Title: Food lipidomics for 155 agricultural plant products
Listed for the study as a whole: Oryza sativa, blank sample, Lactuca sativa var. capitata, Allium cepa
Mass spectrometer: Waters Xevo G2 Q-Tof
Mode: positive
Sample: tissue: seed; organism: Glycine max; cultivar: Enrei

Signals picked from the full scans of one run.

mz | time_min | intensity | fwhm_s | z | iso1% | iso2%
239.1335 | 13.98 | 7.2e2 | 2 | - | - | -
101.0606 | 13.98 | 6.4e2 | 5 | - | - | -
212.1404 | 13.98 | 5.6e2 | 1 | - | - | -
167.1046 | 13.98 | 9.9e2 | 6 | - | - | -
209.1168 | 13.98 | 9.1e2 | 6 | - | - | -
295.1885 | 13.98 | 6.9e2 | 3 | - | - | -
171.1026 | 13.99 | 1.1e3 | 6 | - | - | -
269.1393 | 13.99 | 1.0e3 | 3 | - | - | -
272.1873 | 13.99 | 8.8e2 | 1 | - | - | -
302.1940 | 13.99 | 7.6e2 | 4 | 1 | 23 | -
181.0911 | 13.99 | 7.1e2 | 3 | - | - | -
258.1253 | 13.99 | 6.7e2 | 1 | - | - | -
207.0984 | 13.99 | 5.9e2 | 2 | - | - | -
213.1492 | 14.00 | 9.5e2 | 10 | - | - | -
253.1403 | 14.00 | 9.4e2 | 2 | - | - | -
156.1162 | 14.00 | 6.9e2 | 1 | - | - | -
190.9584 | 14.00 | 1.3e3 | 4 | - | - | -
245.1345 | 14.00 | 5.5e2 | 2 | - | - | -
209.1196 | 14.01 | 1.1e3 | 2 | - | - | -
229.1046 | 14.01 | 8.9e2 | 2 | - | - | -
262.1694 | 14.01 | 7.1e2 | 5 | - | - | -
201.1112 | 14.01 | 1.8e3 | 3 | - | - | -
225.1147 | 14.01 | 8.8e2 | 2 | - | - | -
272.1480 | 14.01 | 6.4e2 | 6 | - | - | -
153.1264 | 14.01 | 5.7e2 | 1 | - | - | -
283.1590 | 14.01 | 5.5e2 | 2 | - | - | -
211.1317 | 14.01 | 2.1e3 | 8 | - | - | -
157.0868 | 14.01 | 1.2e3 | 7 | - | - | -
244.1548 | 14.01 | 1.1e3 | 7 | - | - | -
152.0685 | 14.01 | 7.8e2 | 1 | - | - | -
300.1882 | 14.01 | 6.2e2 | 2 | - | - | -
274.1728 | 14.02 | 1.4e3 | 2 | - | - | -
179.1096 | 14.02 | 7.0e2 | 3 | - | - | -
193.1233 | 14.02 | 6.7e2 | 2 | - | - | -
251.1608 | 14.02 | 5.7e2 | 3 | - | - | -
153.0911 | 14.02 | 8.4e2 | 6 | - | - | -
187.0970 | 14.02 | 7.5e2 | 5 | - | - | -
195.1347 | 14.02 | 7.5e2 | 2 | - | - | -
246.1705 | 14.03 | 9.6e2 | 2 | - | - | -
211.1003 | 14.03 | 7.4e2 | 2 | - | - | -
